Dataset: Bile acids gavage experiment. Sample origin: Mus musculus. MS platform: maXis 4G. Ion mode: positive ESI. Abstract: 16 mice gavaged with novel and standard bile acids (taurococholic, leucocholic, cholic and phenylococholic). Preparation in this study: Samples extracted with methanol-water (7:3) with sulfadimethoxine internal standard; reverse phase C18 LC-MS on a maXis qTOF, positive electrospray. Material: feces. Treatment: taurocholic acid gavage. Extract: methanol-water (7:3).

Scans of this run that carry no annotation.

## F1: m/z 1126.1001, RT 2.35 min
{"mz": [146.0588,160.0935,188.0699,189.0704,199.0622,205.0983,206.0983,469.1910,922.0024],
 "int": [5,3,72,6,4,100,23,3,15]}

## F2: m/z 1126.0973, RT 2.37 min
{"mz": [146.0621,168.0672,188.0695,189.0760,191.0754,204.0902,205.0980,206.1004,232.1421,256.0675,273.0555,419.2292,550.1884,606.1059,857.3009,921.9998],
 "int": [4,4,49,16,4,13,100,17,5,5,4,5,4,4,4,16]}

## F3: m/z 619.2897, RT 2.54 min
{"mz": [102.0607,134.0518,137.0404,145.0629,169.1467,177.0564,185.1167,187.0776,200.1417,213.1580,245.0810,263.0871,274.1033,275.1058,303.1111,334.9240,353.9606,391.2291,393.9658,407.1401,413.9758,415.9790,475.9986,477.9850,494.0152,540.0068,558.0140,619.2839],
 "int": [9,8,8,13,8,8,8,13,15,16,8,15,11,9,9,8,8,8,24,22,13,8,17,25,8,100,34,12]}

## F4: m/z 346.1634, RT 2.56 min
{"mz": [76.0301,86.0389,97.0565,101.0629,113.0752,125.0711,129.1038,132.0441,133.0526,134.0994,170.0800,185.0523,185.0837,186.0866,186.1175,216.1002,244.1033,246.1120,258.1451,259.0965,284.1282,285.0940,285.1328,286.1394,287.1242,310.1387,327.2145,346.1638],
 "int": [7,7,9,7,12,7,12,7,8,16,7,9,14,19,8,9,8,39,7,8,16,7,82,24,8,7,7,100]}

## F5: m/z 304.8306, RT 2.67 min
{"mz": [84.0516,84.0862,86.1009,102.0584,110.0758,111.0772,113.0714,129.1054,130.0892,138.0674,147.1146,152.1093,159.0790,164.1215,166.0621,173.0971,178.1336,199.0803,209.1397,220.1091,221.1110,223.1554,237.1347,240.1385,241.1179,251.1499,258.1431,290.1637],
 "int": [7,42,6,12,100,8,8,33,25,7,21,7,14,15,38,9,21,6,17,32,6,26,49,7,6,22,19,6]}

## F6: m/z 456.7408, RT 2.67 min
{"mz": [102.0594,110.0744,129.1015,130.0880,147.1149,164.1160,166.0649,167.0670,173.0937,200.1375,209.1398,210.1464,211.1021,220.1075,223.1554,228.1349,237.1358,238.1405,240.1360,244.1337,251.1459,288.1152,312.1580,330.1633,347.1898,350.2293,407.7019,417.1647],
 "int": [9,34,22,13,43,9,66,12,16,14,32,10,10,20,45,8,100,19,15,11,24,11,13,18,25,11,8,9]}

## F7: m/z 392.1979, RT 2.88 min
{"mz": [84.0495,84.0876,86.1042,101.0756,103.0592,110.0765,120.0843,121.0910,129.1054,130.0884,142.0889,147.1155,167.0945,169.0978,187.1082,188.1135,195.0880,197.1033,200.1072,207.0882,215.1074,225.1010,233.1243,246.1742,282.1195,351.1404,353.1638,369.1495],
 "int": [5,5,3,4,8,18,100,5,9,11,4,9,3,3,27,3,6,6,4,5,4,10,3,3,4,3,4,3]}

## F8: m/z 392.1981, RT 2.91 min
{"mz": [84.0491,84.0854,103.0590,110.0764,120.0842,121.0890,129.1043,130.0889,136.0781,147.1160,166.0630,170.0850,187.1098,188.1196,195.0895,197.1037,207.0829,208.0816,209.0850,215.1058,225.0964,233.1310,235.1062,246.1741,282.1208,344.1539,351.1365,353.1535],
 "int": [7,8,17,25,100,8,15,8,5,10,5,6,18,5,12,7,3,3,4,6,6,3,5,4,11,5,4,4]}

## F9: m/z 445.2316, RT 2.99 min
{"mz": [110.0751,116.0763,120.0870,136.0773,147.0754,159.1137,169.1337,177.0575,184.1054,185.1651,187.1185,187.1460,199.1396,201.0900,209.1248,211.1096,215.1415,226.1209,228.1336,229.1143,243.1327,246.1367,247.1258,282.1145,283.1439,297.1574,311.1405,360.2308],
 "int": [13,14,34,100,9,29,8,8,8,8,14,7,10,13,8,9,9,9,13,8,7,11,15,8,37,17,17,8]}

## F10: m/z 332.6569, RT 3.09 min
{"mz": [84.0844,107.0479,110.0744,119.0513,120.0849,121.0850,129.1085,135.0700,136.0784,137.0804,156.0785,166.0630,170.0613,174.0918,176.1110,191.1244,192.1019,193.0994,207.1257,217.1384,225.1256,233.1495,235.1187,237.1267,238.1259,253.1274,283.1401,289.2031],
 "int": [7,7,45,9,39,8,9,15,83,16,100,7,7,12,9,8,17,13,8,10,7,11,38,22,9,36,7,16]}

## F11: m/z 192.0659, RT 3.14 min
{"mz": [91.0597,92.0659,94.0708,101.0429,104.0520,117.0597,118.0681,119.0495,119.0750,128.0526,129.0504,130.0493,132.0478,146.0625,147.0644,150.1212],
 "int": [12,3,3,2,7,8,5,6,3,100,28,5,15,61,7,2]}

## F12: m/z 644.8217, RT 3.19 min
{"mz": [169.0974,175.1215,186.0868,186.1239,197.0920,214.1186,215.1243,232.1420,233.1428,285.1519,301.1193,311.1731,316.1135,345.2276,382.1662,383.1559,400.1819,415.1783,416.1817,416.2589,430.1565,512.2015,513.1974,529.2260,602.3243,628.2930,629.2982,644.8225],
 "int": [7,6,24,13,15,100,6,17,7,19,6,6,15,8,6,7,22,7,8,6,15,6,6,28,16,13,9,6]}

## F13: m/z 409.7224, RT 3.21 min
{"mz": [84.0860,110.0754,120.0865,129.1045,130.0875,136.0804,143.1205,147.1148,169.0976,169.1343,170.1328,185.0920,187.1094,188.1125,197.1277,213.0912,214.1170,215.1029,217.0970,234.1225,276.1674,294.1390,294.1797,304.1584,311.1696,312.1654,346.1738,391.1935],
 "int": [16,15,25,39,36,20,29,60,54,84,12,32,86,15,58,16,21,50,13,59,13,13,64,27,100,13,12,20]}

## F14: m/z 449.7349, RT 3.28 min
{"mz": [120.0848,121.0876,129.1070,147.1165,181.1010,191.1185,192.1226,199.1130,207.1120,213.1619,217.0973,219.1129,230.1530,235.1083,248.1597,249.1650,282.1422,283.1475,288.1298,300.1564,306.1422,318.1646,328.1696,349.2077,359.1941,412.1828,446.2566,447.2690],
 "int": [100,10,9,6,4,43,7,9,10,4,4,23,11,7,19,4,8,4,4,6,5,4,4,10,8,4,28,5]}

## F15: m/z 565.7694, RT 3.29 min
{"mz": [86.1019,115.0577,130.0593,141.0706,143.1201,147.1142,157.1337,185.1302,187.0706,189.1229,197.0964,213.1240,214.1128,221.0923,244.0902,258.1077,301.1190,315.1248,343.1623,350.1292,400.1856,400.2087,428.2248,429.2215,430.1557,472.2090,512.2045,529.2220],
 "int": [17,14,13,14,15,14,25,27,32,100,18,25,31,38,23,19,20,14,20,23,17,23,20,14,14,14,16,33]}

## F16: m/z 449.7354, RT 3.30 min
{"mz": [103.0596,120.0838,121.0861,129.1042,130.0872,147.1165,171.1152,181.0963,191.1180,192.1200,199.1101,201.1178,203.1048,207.1127,219.1125,220.1144,230.1543,235.0989,248.1609,279.1369,282.1458,288.1321,300.1555,349.2092,359.1951,428.2513,446.2585,447.2592],
 "int": [3,100,10,5,4,7,5,4,37,4,5,3,4,4,12,3,6,3,15,2,9,7,4,9,3,6,19,8]}

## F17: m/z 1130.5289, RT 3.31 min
{"mz": [414.1003,428.2046,469.2509,486.2081,501.2327,503.2540,525.1793,528.1995,529.2250,589.1981,602.3207,612.2651,628.2979,628.3324,630.2900,646.2648,732.3951,768.3474,772.2968,871.3748,925.4291,942.4304,943.4367,1055.5066,1056.5024,1058.4878,1058.5414,1130.5321],
 "int": [5,6,6,6,7,8,5,5,7,5,16,11,7,8,5,5,7,5,5,15,6,5,6,25,7,7,6,100]}

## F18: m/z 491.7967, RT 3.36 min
{"mz": [129.1040,147.1128,171.1137,183.1478,185.1676,199.1800,200.1337,200.1857,213.1217,215.1404,227.1252,227.1723,228.1797,229.1983,265.0836,277.1204,279.1324,280.1402,308.1703,309.1479,348.1318,355.1634,398.2084,405.2258,446.1714,464.2518,490.2158,490.2707],
 "int": [24,22,23,21,18,84,19,17,38,24,18,100,19,19,22,40,63,22,24,27,18,25,18,20,21,33,17,18]}

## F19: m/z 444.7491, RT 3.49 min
{"mz": [86.1023,115.0910,120.0835,129.1048,130.0907,132.0854,140.1069,141.1059,143.0838,143.1236,159.0936,171.1164,173.1297,187.1081,187.1436,201.0898,201.1283,204.1355,206.1168,215.1388,226.1189,229.1584,242.1515,244.1314,373.1857,390.2155,391.2093,442.2693],
 "int": [42,42,13,16,12,16,12,16,60,27,95,18,19,23,37,12,21,100,24,31,13,19,13,14,15,57,16,16]}

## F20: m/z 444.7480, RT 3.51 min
{"mz": [86.1016,115.0907,129.1051,130.0913,141.1044,143.0840,143.1207,147.1155,159.0936,160.0963,170.0618,171.1151,186.1252,187.1096,187.1432,197.1281,204.1343,226.1206,242.1505,244.1256,258.1446,329.1818,329.2160,345.1897,357.2091,373.1881,390.2129,391.2166],
 "int": [8,46,17,6,8,45,19,9,100,13,6,6,9,14,7,9,66,12,10,14,17,6,9,5,5,6,56,10]}

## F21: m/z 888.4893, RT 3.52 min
{"mz": [111.0520,134.0452,197.1283,204.1299,218.1571,242.1452,261.1111,261.1700,314.0781,347.1606,386.2148,390.2118,391.2164,397.2512,428.2501,435.2203,471.2917,472.2949,477.0549,499.2846,545.2665,556.1767,560.3156,657.3605,742.3904,863.4811,886.4962,888.4955],
 "int": [4,4,4,4,3,4,4,4,4,4,5,23,5,4,4,4,8,8,5,21,4,4,6,4,5,5,5,100]}

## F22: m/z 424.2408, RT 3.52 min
{"mz": [84.0870,100.0791,102.0619,108.0917,110.0703,113.0716,115.0917,118.0888,120.0819,128.0708,150.0383,159.0931,186.1371,187.0935,195.0956,197.1300,199.0739,211.1312,217.0979,231.1723,232.1707,245.0955,260.1934,279.1611,288.1703,323.1976,325.1924,328.2340],
 "int": [3,43,4,4,5,5,3,100,13,16,4,7,3,4,4,3,3,4,3,16,5,3,4,3,3,3,3,3]}

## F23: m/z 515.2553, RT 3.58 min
{"mz": [104.0572,105.0743,120.0843,121.0864,129.1032,132.0873,136.0791,147.1166,177.1060,191.1175,199.1067,206.0994,207.1064,219.1162,227.1721,230.1513,248.1585,251.1212,252.1237,279.1148,282.1441,288.1349,306.1441,350.1543,359.1971,428.2471,446.2600,447.2593],
 "int": [24,5,35,4,4,4,5,5,4,8,6,25,8,5,5,9,15,100,11,21,9,7,5,5,5,7,38,10]}

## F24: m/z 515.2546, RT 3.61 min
{"mz": [104.0560,120.0837,129.1061,130.0677,132.0844,147.1166,181.0984,191.1190,199.1091,206.1007,207.1083,219.1132,248.1621,251.1206,252.1227,253.1175,279.1174,280.1205,282.1435,288.1343,300.1538,306.1462,318.1626,349.2059,359.1919,428.2459,446.2587,447.2615],
 "int": [21,26,6,4,4,6,5,8,4,25,4,6,17,100,13,5,22,3,7,7,5,8,3,5,5,9,35,7]}

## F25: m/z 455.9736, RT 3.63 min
{"mz": [84.0488,101.0747,110.0762,111.0793,116.0742,120.0844,129.1042,130.0881,136.0782,146.0880,147.0815,147.1140,166.0625,197.1324,198.0888,207.1189,223.1500,229.1549,235.1193,237.1224,238.1233,245.1289,257.1431,259.1690,265.1177,283.1463,284.1542,439.1897],
 "int": [20,21,51,12,19,47,24,12,100,13,16,26,31,13,12,11,13,18,35,51,12,13,20,11,12,20,12,11]}

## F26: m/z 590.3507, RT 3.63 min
{"mz": [86.1006,116.0745,117.0798,133.0651,136.0786,185.1665,186.1685,199.1145,199.1401,201.1275,212.1029,213.1319,213.1610,214.1615,223.0310,226.0799,229.1220,235.1426,263.1383,279.1355,280.1313,312.2290,313.2429,323.2084,336.1483,404.1981,493.2309,563.2191],
 "int": [11,19,4,5,20,55,9,6,5,5,6,12,100,18,4,5,5,16,14,24,8,24,7,4,5,5,5,6]}

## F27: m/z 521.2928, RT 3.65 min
{"mz": [86.1017,100.0799,110.0753,116.0741,117.0767,118.0895,119.0908,120.0843,125.0776,128.0731,129.0773,130.0683,136.0776,143.1198,145.0994,157.1362,183.1495,197.1257,201.1201,215.1382,231.1702,232.1745,233.1601,241.1555,259.1665,263.1354,264.1383,406.2310],
 "int": [9,32,4,23,4,97,7,22,3,7,4,3,6,4,3,3,5,4,3,3,100,11,3,7,27,14,6,6]}

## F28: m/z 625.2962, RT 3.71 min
{"mz": [201.1297,213.1139,217.0831,263.1382,264.1405,279.1413,302.1547,310.1510,315.1971,318.0966,335.1732,345.1620,363.1804,364.1831,382.2143,399.2379,426.2091,443.1649,444.1820,456.2165,492.2325,541.2678,571.2731,605.3008,608.3170,622.0286,623.0304,623.3061],
 "int": [3,4,3,15,3,6,3,4,3,5,6,3,4,4,3,4,3,7,4,3,3,3,6,4,3,100,38,3]}

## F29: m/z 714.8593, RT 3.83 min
{"mz": [86.1049,173.0919,183.1555,185.1663,186.1777,199.0715,213.1590,214.1673,215.0978,230.1657,247.1235,268.1176,270.1786,296.2004,314.2094,315.2145,330.1391,344.1801,368.2468,385.2422,390.1986,428.2945,466.2026,498.2256,668.3328,694.3412,706.3525,713.2972],
 "int": [8,9,7,100,9,7,68,10,7,8,8,7,13,13,24,13,7,9,8,15,7,8,7,14,18,9,8,12]}

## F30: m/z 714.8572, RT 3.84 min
{"mz": [102.0616,145.0965,149.0641,173.0886,185.1652,186.1671,187.1454,203.1198,213.1601,214.1686,243.1349,296.2016,303.1685,314.2062,318.1808,320.1539,367.2293,384.1805,385.2090,385.2393,386.2454,454.2241,499.2350,634.8620,635.2850,668.3336,712.3741,713.3413],
 "int": [10,8,8,14,100,19,9,14,91,17,7,8,9,40,7,11,22,9,10,19,9,7,10,8,9,9,14,12]}

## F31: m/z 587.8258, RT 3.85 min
{"mz": [86.0970,104.0530,118.0714,147.1151,173.1407,187.1447,188.1509,189.1514,199.0680,201.1291,203.1048,213.1589,214.1158,215.1400,229.1205,244.0922,260.1359,260.1960,263.1317,303.1700,326.1747,357.1666,359.1755,444.1656,463.2458,504.2935,566.2914,567.2782],
 "int": [7,9,9,21,7,100,12,12,8,6,9,6,7,20,6,7,8,12,7,8,8,8,8,7,7,7,6,7]}

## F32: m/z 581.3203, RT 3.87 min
{"mz": [116.0742,120.0846,132.0723,136.0778,157.1313,170.0903,176.0947,185.1658,186.1686,199.1472,201.1183,207.1166,213.1609,214.1611,230.1235,235.1400,244.0892,244.1230,263.1350,294.1971,312.2247,313.2270,376.2269,413.7266,416.1897,416.2245,469.2509,475.2937],
 "int": [9,10,6,25,8,6,15,77,13,8,11,7,100,11,9,19,6,8,23,6,22,6,13,6,7,6,7,7]}

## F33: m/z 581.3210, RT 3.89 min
{"mz": [86.0998,136.0804,173.1335,185.1663,186.1709,187.1449,199.1420,201.1270,213.1601,214.1637,229.1349,229.1549,234.1258,235.1431,243.1521,263.1402,264.1393,279.1341,312.2246,315.2238,317.1676,323.1735,344.1804,380.2074,404.2186,447.3029,579.3265,581.3293],
 "int": [7,12,8,86,10,5,7,5,100,8,5,4,4,17,5,17,7,5,23,4,5,5,8,6,10,5,7,6]}

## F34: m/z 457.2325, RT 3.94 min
{"mz": [86.1002,107.0503,124.0832,126.0908,136.0409,136.0692,144.1065,161.1020,173.1396,180.1034,183.1571,187.1100,187.1444,188.0721,197.0846,199.1375,199.1787,203.1255,206.1167,207.1176,211.0892,213.1297,231.0454,261.0554,268.0387,291.1733,292.1497,309.1824],
 "int": [9,22,8,14,29,6,11,7,8,31,7,13,7,6,7,8,15,8,100,28,7,6,8,6,6,11,27,18]}

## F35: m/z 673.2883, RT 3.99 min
{"mz": [86.1010,90.0628,116.0747,120.0875,155.0893,177.0577,180.1009,196.0704,201.1245,213.1430,215.1388,217.1318,226.1242,228.1320,229.1764,292.1445,302.1502,330.1541,343.1664,344.1711,345.1797,353.1176,414.2269,469.2563,511.2802,548.2021,553.3002,554.3174],
 "int": [13,8,17,9,8,8,18,9,11,8,8,9,10,24,8,10,8,10,26,100,10,8,10,18,12,20,16,10]}

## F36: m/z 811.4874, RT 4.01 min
{"mz": [185.1315,185.1465,197.1312,219.0870,228.1304,242.1526,245.1133,246.1118,249.1133,270.1820,284.1956,312.1915,327.2397,341.2169,342.2188,355.2336,356.2343,358.1967,383.2637,426.3014,454.3012,455.2995,468.3240,539.3881,567.3826,568.3847,569.3895,811.4778],
 "int": [11,9,8,8,6,9,34,9,7,28,7,8,15,13,11,43,10,27,15,18,100,14,8,21,61,11,11,16]}

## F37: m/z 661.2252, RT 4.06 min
{"mz": [109.1085,120.0824,125.0985,129.1034,136.0778,147.1163,199.1443,201.1237,225.1026,229.1534,249.0821,253.0876,267.1009,268.1052,284.1934,295.0432,295.0954,296.0974,302.1498,313.1084,314.1093,316.1504,333.1807,353.0989,355.1870,465.2242,546.2726,579.2839],
 "int": [4,6,7,6,9,4,5,8,4,5,4,5,31,6,6,5,100,30,15,12,7,7,32,5,6,8,4,4]}

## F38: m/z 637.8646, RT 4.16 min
{"mz": [116.0776,136.0815,199.1084,199.1486,199.1818,200.1905,227.1758,228.1763,235.1399,261.1629,263.1403,264.1535,281.2252,312.2259,313.2318,326.2424,327.2499,328.2481,357.1653,362.2074,376.2183,391.2432,397.3104,425.3066,426.2133,426.3134,489.3073,560.3723],
 "int": [5,6,5,10,49,6,100,25,7,7,10,5,5,12,6,67,8,5,7,5,14,5,5,19,5,7,5,5]}

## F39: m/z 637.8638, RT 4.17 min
{"mz": [86.1019,136.0762,171.1508,175.1193,199.1435,199.1816,200.1842,213.1579,227.1752,228.1783,263.1383,277.1520,312.2248,326.2433,327.2476,344.1830,362.2063,397.3163,404.2220,425.3068,425.7180,426.3127,475.2922,489.3072,560.3795,588.3738,590.3019,637.8677],
 "int": [6,5,7,4,10,54,4,3,100,16,6,3,5,58,11,4,4,6,3,16,3,4,3,6,3,7,5,3]}

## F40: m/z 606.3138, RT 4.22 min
{"mz": [107.0559,116.0740,120.0833,136.0828,165.0610,180.1032,183.1165,205.1301,206.1191,207.1219,208.1407,209.1304,229.1598,236.0944,236.1347,277.1903,278.1961,293.1876,294.1867,359.1587,440.2519,441.2416,442.2750,443.2452,458.2645,459.2693,466.2302,467.2352],
 "int": [5,9,5,7,5,5,4,5,100,15,4,4,5,9,4,58,14,7,4,7,51,15,8,5,36,9,6,4]}

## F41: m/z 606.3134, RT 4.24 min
{"mz": [93.0516,112.1112,156.0762,177.1107,183.1490,187.1437,197.1294,202.1019,206.1173,207.1181,229.1543,234.1107,235.0889,236.1266,277.1865,278.1879,287.1969,288.2000,293.1847,297.1525,426.2379,440.2497,441.2446,442.2166,442.2547,458.2606,459.2766,484.2382],
 "int": [7,8,9,7,11,8,7,8,100,16,7,13,7,18,48,22,7,7,18,9,11,56,16,8,16,63,8,9]}

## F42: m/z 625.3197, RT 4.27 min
{"mz": [118.0493,120.0777,156.0802,169.0655,180.1024,185.1181,186.1309,201.1207,217.1522,221.1237,246.0828,269.1622,272.1609,292.1222,311.0757,379.1244,426.2279,471.2295,475.2235,480.2719,481.2347,500.2368,538.2831,540.0136,621.9332,622.0261,623.0355,623.3257],
 "int": [3,4,8,4,5,3,3,3,4,3,3,5,4,3,3,3,3,5,4,5,4,4,3,8,3,100,44,4]}

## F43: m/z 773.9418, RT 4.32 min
{"mz": [126.0263,243.0842,288.1177,302.1489,312.2216,462.2597,463.2659,465.2073,475.2383,480.2736,481.2786,482.2778,498.2853,499.2903,500.3071,516.2992,517.2964,649.2252],
 "int": [5,2,2,8,3,20,6,2,2,100,22,11,23,7,3,6,3,3]}

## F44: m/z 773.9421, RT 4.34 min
{"mz": [126.0236,159.1190,161.1418,302.1494,303.1582,312.2250,337.2453,353.2466,444.1671,460.2503,462.2633,463.2590,464.2561,465.2123,475.2855,478.2656,480.1824,480.2766,481.2794,482.2775,483.2741,496.2722,497.2581,498.2860,499.2897,514.2767,516.2922,517.2990],
 "int": [5,2,2,25,6,5,7,2,2,2,23,5,3,8,5,3,2,100,31,9,4,5,3,32,14,5,10,2]}

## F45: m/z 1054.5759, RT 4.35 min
{"mz": [136.0765,171.0998,329.1848,462.2688,472.2579,480.2735,481.2849,482.2595,499.2993,502.2599,517.3100,518.2811,519.2919,520.2609,521.2817,536.2577,537.2672,538.2764,539.2795,540.2735,541.2544,661.3084,737.4673,756.3715,1015.5057,1032.5801,1032.6251,1054.5797],
 "int": [4,4,3,6,3,23,11,4,4,8,5,4,4,6,4,10,9,100,34,10,4,3,3,3,3,4,4,4]}

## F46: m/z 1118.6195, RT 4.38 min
{"mz": [260.1619,425.3070,475.2895,476.3044,480.2709,489.3134,512.1937,513.2449,514.2812,523.3681,531.2539,532.2620,533.2564,560.2662,561.3743,588.3738,603.2076,626.3939,628.2471,694.3121,695.3203,696.3340,793.3801,794.3906,871.4926,972.5483,973.5549,1118.6239],
 "int": [2,6,3,3,4,3,2,4,4,2,100,20,3,3,3,10,3,3,3,15,9,4,6,4,3,4,5,38]}

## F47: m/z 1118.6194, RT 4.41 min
{"mz": [148.0672,207.0695,240.1104,248.1276,280.1675,300.1938,326.2513,342.1590,363.2803,480.2794,492.2597,500.1828,511.1777,516.2820,517.3390,531.2555,532.2614,533.2479,534.2631,588.3672,589.3851,606.2770,673.2337,694.3180,695.3152,942.8245,972.5363,1118.6305],
 "int": [6,5,6,6,6,6,7,6,5,8,6,6,6,6,6,100,27,7,7,11,7,6,6,11,8,7,6,64]}

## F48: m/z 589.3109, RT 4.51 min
{"mz": [343.1638,344.1696,466.2286,467.2407,468.2447,469.2612],
 "int": [100,34,6,6,6,3]}

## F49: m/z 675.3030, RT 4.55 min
{"mz": [86.1015,116.0742,147.1148,148.1697,166.0958,180.1021,182.1071,192.1568,213.1256,215.1364,223.0531,229.1268,236.1162,250.0435,251.0903,284.0987,303.1729,305.1870,310.2071,343.1698,345.1867,355.1841,383.1248,384.1291,389.2090,470.2567,471.2630,561.2645],
 "int": [12,6,6,6,7,100,9,5,6,7,6,10,7,6,5,5,9,6,6,5,6,5,42,13,6,9,11,7]}

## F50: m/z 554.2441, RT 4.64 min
{"mz": [144.0827,146.1136,147.9785,148.0071,165.0927,167.0829,175.9913,180.1023,195.1098,251.1559,291.1359,295.2198,359.2405,365.2614,395.2583,396.1924,413.2660,462.2658,484.2472,502.2610,518.2183,520.2752,521.2686,536.2302,537.2424,538.2740,552.3323,554.2451],
 "int": [3,3,3,21,3,4,3,7,3,3,3,4,3,4,6,3,16,3,15,14,8,9,4,12,4,10,3,100]}

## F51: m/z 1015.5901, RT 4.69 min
{"mz": [182.0788,213.1230,285.2121,297.1993,301.1592,304.1740,311.1617,337.2520,342.1396,442.2264,462.1678,462.2621,463.2684,464.2814,469.2559,480.2726,481.2822,482.2809,498.2827,499.2361,499.2896,500.2928,516.3000,517.3034,533.3159,538.2697,561.2589,1009.0142],
 "int": [5,6,5,5,6,8,5,16,6,5,7,100,35,16,5,50,16,9,54,7,17,8,17,19,7,20,7,5]}
